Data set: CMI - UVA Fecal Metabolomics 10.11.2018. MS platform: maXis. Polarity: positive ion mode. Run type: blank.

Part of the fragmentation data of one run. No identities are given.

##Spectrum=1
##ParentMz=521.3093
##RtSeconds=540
#m/z RA
137.0547 37
149.0431 164
167.0613 44
170.0473 42
183.0621 45
190.9034 55
223.0637 51
225.0323 41
253.1030 36
266.9987 48
276.0621 35
281.0536 35
299.0552 85
299.0786 58
300.0561 49
415.0458 47
416.0358 40
521.3074 1000

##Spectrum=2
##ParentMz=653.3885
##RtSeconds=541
#m/z RA
77.0380 70
252.2709 55
264.2061 52
264.2700 840
265.2754 223
266.2748 91
282.2790 55
308.9062 53
337.1036 948
338.1089 141
339.1111 83
355.0696 167
381.2997 53
614.6242 59
632.6302 325
632.6877 55
633.6346 126
653.3823 1000

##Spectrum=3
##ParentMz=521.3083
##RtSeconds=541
#m/z RA
93.0666 55
109.1082 53
176.9895 58
181.1208 61
223.0648 77
225.0425 144
239.0955 69
258.0400 70
261.1048 52
283.0300 58
294.7769 55
299.0628 119
300.0612 103
301.0531 72
344.9784 78
355.1950 70
431.7582 75
521.3115 1000

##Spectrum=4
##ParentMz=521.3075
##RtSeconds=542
#m/z RA
151.9829 79
175.0348 108
183.0545 76
189.1663 74
209.0075 98
223.0667 215
225.0413 132
261.1108 78
264.1119 68
277.1848 79
297.8149 70
299.0554 234
300.0765 68
337.1114 72
402.9720 70
498.9573 87
499.2927 78
521.3077 1000

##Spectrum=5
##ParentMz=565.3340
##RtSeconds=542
#m/z RA
80.9495 40
85.0386 38
107.0854 50
117.9571 39
121.0992 40
125.0947 59
137.1319 51
139.9866 43
160.9917 43
247.2461 51
265.2488 92
282.2795 101
283.2858 42
309.3430 62
311.2907 88
519.3232 52
563.3828 39
565.3325 1000

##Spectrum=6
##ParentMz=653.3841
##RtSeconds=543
#m/z RA
98.1041 62
121.1003 65
192.0625 63
252.2710 73
264.2690 950
265.2718 304
282.2763 111
285.0182 70
311.3047 83
337.1075 1000
338.1056 309
355.0720 103
369.3872 69
487.3351 65
614.6325 98
632.6426 151
633.6524 223
653.3937 863

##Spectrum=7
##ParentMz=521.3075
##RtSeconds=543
#m/z RA
99.0821 95
190.9050 116
200.0424 75
203.0715 72
204.9782 68
207.0300 72
211.0228 73
223.0640 172
224.0616 130
271.1636 128
292.0836 77
299.0609 294
307.2362 70
332.0816 77
393.1511 89
399.2125 81
483.8952 72
521.3085 1000

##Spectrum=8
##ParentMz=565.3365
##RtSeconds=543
#m/z RA
98.1049 41
109.1063 44
111.0417 50
111.1176 73
125.1340 43
157.0881 40
184.0781 48
193.0915 39
247.2348 54
281.2986 78
282.2821 45
310.3053 147
311.2896 76
316.7913 44
327.3453 45
337.1013 69
563.5458 41
565.3373 1000

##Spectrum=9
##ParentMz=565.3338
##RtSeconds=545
#m/z RA
100.0144 57
117.0898 57
140.1141 62
211.1634 64
266.2674 86
271.1530 57
282.2820 218
299.3015 105
300.3088 93
310.3064 241
311.2967 246
313.9760 57
327.3398 84
337.1052 102
359.1241 57
407.1888 67
563.5319 61
565.3348 1000

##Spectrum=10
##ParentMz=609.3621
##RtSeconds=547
#m/z RA
110.0319 40
117.0923 104
118.0921 40
129.0121 67
139.0389 40
177.1284 49
183.0991 48
184.8833 58
212.0324 42
215.1303 46
297.9499 44
309.1321 42
328.1699 42
371.1107 52
497.2258 51
516.6758 47
572.6418 46
609.3638 1000

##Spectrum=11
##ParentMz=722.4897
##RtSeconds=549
#m/z RA
133.1045 60
267.0074 62
273.0349 59
327.0737 231
383.1441 180
439.2048 318
440.2038 109
495.2686 566
496.2603 138
552.3336 66
607.3934 312
608.3962 156
663.3875 72
663.4579 1000
664.4550 435
665.4514 64
685.4312 145
686.4338 63

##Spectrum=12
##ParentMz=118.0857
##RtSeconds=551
#m/z RA
76.0372 62
76.9327 364
104.9358 42
106.0138 72
111.9428 58
115.9641 83
118.0847 1000

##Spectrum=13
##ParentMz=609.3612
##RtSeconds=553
#m/z RA
117.0900 56
138.0526 50
161.0788 54
167.9568 64
190.1161 48
199.0549 48
205.1938 53
215.0896 56
232.1094 80
265.1797 48
271.1144 64
283.2638 66
287.1185 50
297.0896 60
311.2916 51
318.9511 54
607.2945 57
609.3619 1000

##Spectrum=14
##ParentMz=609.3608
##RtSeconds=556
#m/z RA
97.1006 37
99.0788 38
111.0076 36
167.1454 34
199.0705 39
242.1058 33
263.1359 52
266.2623 34
268.2952 47
269.2899 39
297.1666 36
343.1760 38
355.0782 41
385.4019 45
418.8671 34
452.7214 45
498.2388 36
609.3612 1000

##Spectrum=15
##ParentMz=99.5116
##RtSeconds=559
#m/z RA
79.9928 67
88.0022 327
88.9991 223
97.0094 1000

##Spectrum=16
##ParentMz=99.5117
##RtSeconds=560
#m/z RA
78.9991 162
79.9963 169
88.0034 1000
93.8846 40
97.0094 629
98.0071 173

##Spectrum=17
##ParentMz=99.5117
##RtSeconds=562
#m/z RA
78.9985 63
79.9972 153
83.0731 88
83.9980 90
88.0040 855
88.0916 33
89.0000 74
97.0092 1000
98.0076 205

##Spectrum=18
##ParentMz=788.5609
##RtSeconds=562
#m/z RA
81.0304 651
87.0428 736
99.0792 562
101.0939 351
108.0850 1000
115.0743 695
117.0895 894
137.1057 402
166.1278 491
175.1343 431
186.1243 508
195.1494 317
215.1461 458
224.1683 361
447.2939 305
487.3286 317
785.4660 661
786.4703 508

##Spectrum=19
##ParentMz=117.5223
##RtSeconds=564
#m/z RA
78.9278 520
85.9442 1000

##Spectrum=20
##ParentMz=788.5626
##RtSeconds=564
#m/z RA
81.0306 314
87.0427 247
99.0806 702
101.0940 320
108.0848 575
115.0752 431
117.0916 1000
137.1042 274
157.1229 197
175.1327 566
186.1212 238
215.1512 230
233.1754 391
389.2500 203
447.2922 298
680.4620 203
785.4687 320
786.4706 206

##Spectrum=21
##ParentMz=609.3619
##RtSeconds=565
#m/z RA
123.0423 66
137.0573 68
155.0687 49
156.0411 41
166.1311 40
168.9953 41
170.0932 39
203.0755 37
225.0454 50
228.0921 69
234.1151 44
265.2611 41
268.3046 70
271.1535 56
295.1516 38
315.1449 61
325.3196 43
609.3658 1000

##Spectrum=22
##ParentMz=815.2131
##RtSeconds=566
#m/z RA
149.0456 208
167.0542 139
225.0443 114
239.0940 335
240.0960 117
266.9990 120
281.0509 103
285.0099 141
299.0626 463
300.0624 119
344.9796 94
355.0714 1000
356.0700 300
357.0703 150
359.0268 124
415.0372 111
416.0351 94
429.0902 107

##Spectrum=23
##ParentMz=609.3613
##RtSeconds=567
#m/z RA
81.0349 51
123.0387 47
160.9827 42
170.0780 36
189.0054 38
200.0594 46
255.1104 37
267.1125 41
271.1144 40
271.1457 39
308.2914 48
312.3016 47
342.9987 38
371.1011 38
502.9939 41
563.3198 38
606.4196 54
609.3602 1000

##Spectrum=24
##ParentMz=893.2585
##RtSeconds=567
#m/z RA
149.0445 286
167.0542 191
223.0626 275
225.0425 323
239.0937 212
266.9984 245
285.0049 169
299.0609 606
300.0635 173
355.0710 1000
356.0725 337
357.0686 273
359.0299 407
371.1018 540
372.1019 217
429.0864 258
445.1208 225
503.1095 178

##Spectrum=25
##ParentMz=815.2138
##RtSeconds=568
#m/z RA
147.0643 78
149.0438 212
167.0556 152
221.0836 156
225.0429 139
239.0952 359
281.0540 139
285.0107 160
299.0614 582
300.0610 175
301.0617 104
355.0697 1000
356.0718 335
357.0710 162
359.0273 127
373.0847 90
415.0379 126
429.0895 133

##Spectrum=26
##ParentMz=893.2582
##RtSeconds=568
#m/z RA
149.0458 284
167.0546 314
221.0822 149
223.0641 241
225.0444 386
239.0948 178
266.9984 262
281.0534 245
285.0090 378
299.0622 628
355.0699 1000
356.0728 303
359.0275 367
371.1028 525
372.0989 167
373.0912 159
429.0902 301
445.1194 281

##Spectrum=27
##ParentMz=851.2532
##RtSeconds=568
#m/z RA
223.0643 203
225.0412 367
266.9994 256
281.0501 239
285.0125 144
297.0814 124
299.0607 487
300.0624 170
355.0719 578
356.0702 193
359.0250 205
371.1011 594
372.1053 247
429.0873 141
445.1220 293
675.9777 154
808.0001 1000
808.9995 221

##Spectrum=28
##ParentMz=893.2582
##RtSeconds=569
#m/z RA
149.0442 277
223.0641 258
225.0420 416
239.0946 221
267.0017 319
281.0521 337
285.0103 234
299.0614 499
341.0148 177
355.0691 1000
356.0716 470
357.0675 219
359.0255 292
371.0998 595
372.1012 377
429.0900 292
445.1190 313
503.1076 223

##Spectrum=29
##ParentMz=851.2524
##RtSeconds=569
#m/z RA
207.0336 106
223.0646 128
225.0440 231
228.9126 122
266.9985 145
281.0508 159
285.0091 214
297.0793 101
299.0600 228
355.0717 224
356.0658 108
371.1041 291
372.1020 107
429.0869 129
445.1208 160
675.9758 118
807.9998 1000
809.0027 143

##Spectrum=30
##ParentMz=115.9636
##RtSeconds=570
#m/z RA
97.9526 92
115.9633 1000

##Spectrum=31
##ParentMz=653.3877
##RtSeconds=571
#m/z RA
81.0721 53
166.9408 50
170.0886 49
191.1868 51
199.0547 69
264.2654 91
265.2700 69
266.2806 49
311.3084 61
315.1722 54
337.1024 969
338.1047 259
632.6362 90
633.6462 68
634.6455 117
650.4385 51
650.5383 48
653.3826 1000

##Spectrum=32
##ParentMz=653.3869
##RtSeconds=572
#m/z RA
95.0876 53
99.0805 49
140.0387 52
264.2753 58
265.2755 86
271.1566 62
311.2914 51
337.1032 746
338.1086 170
349.2061 49
403.1931 46
541.2652 87
553.8641 46
632.6362 88
634.6475 114
650.4540 109
651.4376 46
653.3869 1000

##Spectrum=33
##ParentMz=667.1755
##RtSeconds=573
#m/z RA
91.0578 438
149.0418 434
167.0553 343
207.0320 456
225.0414 649
239.0905 460
267.0001 318
268.9814 376
285.0134 328
299.0630 559
341.0182 307
355.0667 580
359.0309 894
360.0280 547
429.0862 1000
430.0910 540
431.0887 478
650.6427 318

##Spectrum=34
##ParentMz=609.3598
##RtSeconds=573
#m/z RA
99.0808 46
116.0443 39
117.0884 44
143.0810 44
155.0662 57
173.1164 52
208.9167 43
235.1311 37
252.9745 37
268.3049 58
279.0976 38
299.1240 47
328.3464 37
331.1735 47
591.6262 56
607.3001 69
607.6343 41
609.3621 1000

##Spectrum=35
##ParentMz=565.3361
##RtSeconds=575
#m/z RA
117.0934 42
123.0804 55
126.0630 40
170.0561 68
199.0602 44
221.1337 45
255.1157 40
282.2751 219
292.2724 40
293.1238 38
308.2984 47
309.2802 66
309.3168 75
310.3093 154
331.1358 64
445.3389 38
525.3136 38
565.3363 1000

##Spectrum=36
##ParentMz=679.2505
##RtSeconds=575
#m/z RA
81.0674 54
117.0891 98
121.0990 44
174.1242 44
200.0846 48
209.0733 87
215.0169 50
237.1171 60
240.8247 46
255.2124 47
337.1029 346
338.1058 154
365.1353 1000
366.1383 181
367.1457 50
368.3148 46
400.2679 60
646.3116 46

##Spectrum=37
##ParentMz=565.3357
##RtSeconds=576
#m/z RA
110.9999 27
123.0413 38
139.0356 27
165.0154 30
183.0596 36
214.0770 34
225.0454 29
242.8227 32
282.2834 123
283.2874 34
295.1154 30
299.3072 43
301.9681 29
310.3084 59
311.3114 30
315.1417 29
563.5424 28
565.3372 1000

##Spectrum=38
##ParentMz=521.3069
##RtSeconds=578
#m/z RA
91.0574 14
99.0431 14
113.0603 14
147.0629 13
149.0467 36
167.0558 66
223.0642 110
225.0421 29
239.0992 15
281.0516 40
299.0623 165
300.0615 49
301.0603 15
344.9734 17
359.0283 29
415.0361 39
416.0388 13
521.3085 1000

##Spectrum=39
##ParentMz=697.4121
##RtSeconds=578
#m/z RA
87.0414 33
125.0939 42
145.0326 32
153.9945 35
198.0492 33
214.1084 35
215.0171 44
248.9817 33
251.1345 31
273.1298 41
329.1625 31
332.1703 38
385.1829 32
389.3324 37
456.3348 40
612.6063 32
694.3864 32
697.4135 1000

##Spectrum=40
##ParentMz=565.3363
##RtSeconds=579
#m/z RA
190.9974 37
193.0778 32
222.0323 39
229.9307 37
251.1211 36
266.2581 35
280.2637 41
281.2958 65
282.2781 102
283.2769 50
299.2964 68
310.3099 273
327.3425 44
333.1980 31
339.0754 34
534.4105 30
550.4179 30
565.3355 1000

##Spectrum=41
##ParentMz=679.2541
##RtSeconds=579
#m/z RA
97.0899 81
109.0964 85
118.0948 99
140.0013 75
151.1453 75
184.9875 75
235.1577 79
299.0525 93
335.1375 123
337.1055 689
338.1208 125
365.1368 1000
366.1355 416
516.9714 79
585.5480 83
641.5646 91
677.3702 83
677.4229 178

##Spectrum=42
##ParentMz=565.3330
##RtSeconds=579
#m/z RA
97.0638 45
109.0986 41
151.1508 42
163.1503 39
180.8731 45
226.0524 39
227.0912 65
281.2912 51
282.2829 91
299.3067 136
309.3263 100
310.3158 100
310.9761 40
311.3040 49
327.3424 75
453.2189 55
519.3323 42
565.3364 1000

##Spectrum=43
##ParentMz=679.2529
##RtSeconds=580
#m/z RA
81.0313 51
89.0579 53
123.0384 63
125.1303 45
132.0176 60
137.0562 72
190.9013 76
264.2659 56
282.2728 52
323.3262 47
335.2290 60
337.1074 441
338.1118 63
365.1362 1000
366.1403 220
367.1082 62
409.2679 56
418.9905 45

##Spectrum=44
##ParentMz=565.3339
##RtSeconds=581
#m/z RA
89.0490 24
155.0325 30
166.0379 27
247.1033 25
263.2400 42
281.0532 26
281.2974 77
282.2810 89
283.2880 35
284.1691 26
299.3013 55
301.8598 37
309.3286 45
310.3110 99
327.3371 96
337.1028 34
503.3264 27
565.3382 1000

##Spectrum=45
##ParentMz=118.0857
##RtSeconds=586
#m/z RA
76.9312 354
87.9352 93
94.9423 209
104.9394 116
118.0845 1000

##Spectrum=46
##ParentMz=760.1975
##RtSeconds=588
#m/z RA
108.0876 291
115.0714 291
117.0883 494
175.1335 738
207.0323 435
223.0585 705
224.0598 279
225.0433 1000
265.0216 270
267.0022 274
268.9778 274
285.0126 629
286.0044 279
299.0606 612
355.0741 764
371.0998 532
429.0889 578
445.1194 291

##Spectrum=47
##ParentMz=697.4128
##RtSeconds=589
#m/z RA
157.1208 26
170.0922 26
185.0546 39
186.1222 40
187.0307 31
201.9872 31
208.9843 45
223.0605 26
267.0956 42
282.2805 27
283.1980 29
292.2085 28
417.7479 28
429.0335 28
542.0915 27
583.3938 28
695.4395 47
697.4124 1000

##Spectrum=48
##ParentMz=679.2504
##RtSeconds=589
#m/z RA
77.0050 61
102.0662 95
113.0621 72
128.9536 86
191.9015 58
207.0217 84
207.0989 66
215.0278 84
225.0547 92
233.1752 61
239.1978 58
313.0052 66
337.1099 250
338.1078 151
365.0688 66
365.1358 1000
366.1396 284
677.4363 173

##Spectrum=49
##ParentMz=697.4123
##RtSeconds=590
#m/z RA
81.0310 41
84.9870 46
141.0522 44
176.0845 51
210.0859 44
225.0451 41
243.2039 43
258.0893 40
275.1198 38
299.8796 39
301.0695 43
325.1518 43
331.2029 54
359.1634 53
381.1498 74
383.2238 40
695.3405 43
697.4111 1000

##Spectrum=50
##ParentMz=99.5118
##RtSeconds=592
#m/z RA
78.1727 79
88.0037 410
97.0099 1000
97.5281 40
97.6764 34

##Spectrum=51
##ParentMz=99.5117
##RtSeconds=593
#m/z RA
88.0039 252
93.0046 136
97.0115 1000

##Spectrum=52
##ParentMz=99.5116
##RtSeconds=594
#m/z RA
78.9967 142
79.9958 125
88.0037 590
88.9997 142
97.0089 1000
98.0079 267

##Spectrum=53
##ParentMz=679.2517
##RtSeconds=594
#m/z RA
108.0864 56
117.0903 169
124.0881 60
197.0805 60
207.0289 69
267.9863 59
308.2640 71
337.1032 549
338.1085 93
339.1171 69
365.1353 1000
366.1400 236
367.1405 83
393.2846 59
653.1008 67
677.4102 57
677.4541 71
677.6257 56

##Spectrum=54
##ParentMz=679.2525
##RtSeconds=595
#m/z RA
133.0990 114
133.9747 93
137.0550 88
137.0890 102
165.0557 121
167.1070 179
177.0887 102
199.1270 144
223.0955 191
251.9684 112
306.8910 91
313.1726 114
337.0992 577
338.1073 216
365.1362 1000
366.1465 493
380.2529 130
445.2885 91

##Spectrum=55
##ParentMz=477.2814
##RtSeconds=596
#m/z RA
109.0590 65
111.0034 73
113.0712 87
132.0992 71
166.1291 69
207.0965 148
241.2122 79
251.0441 99
343.2199 67
358.1433 99
363.1752 91
364.1777 85
387.7645 81
391.3230 67
396.0858 81
403.1765 73
475.3254 101
477.2810 1000

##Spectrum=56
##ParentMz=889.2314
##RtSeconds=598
#m/z RA
147.0651 373
149.0430 324
207.0350 407
221.0894 393
225.0395 653
226.0472 246
239.0936 963
240.0979 330
281.0538 221
283.0375 255
285.0118 662
299.0631 736
341.0182 501
355.0711 1000
357.0795 264
359.0284 636
429.0918 842
430.0873 241
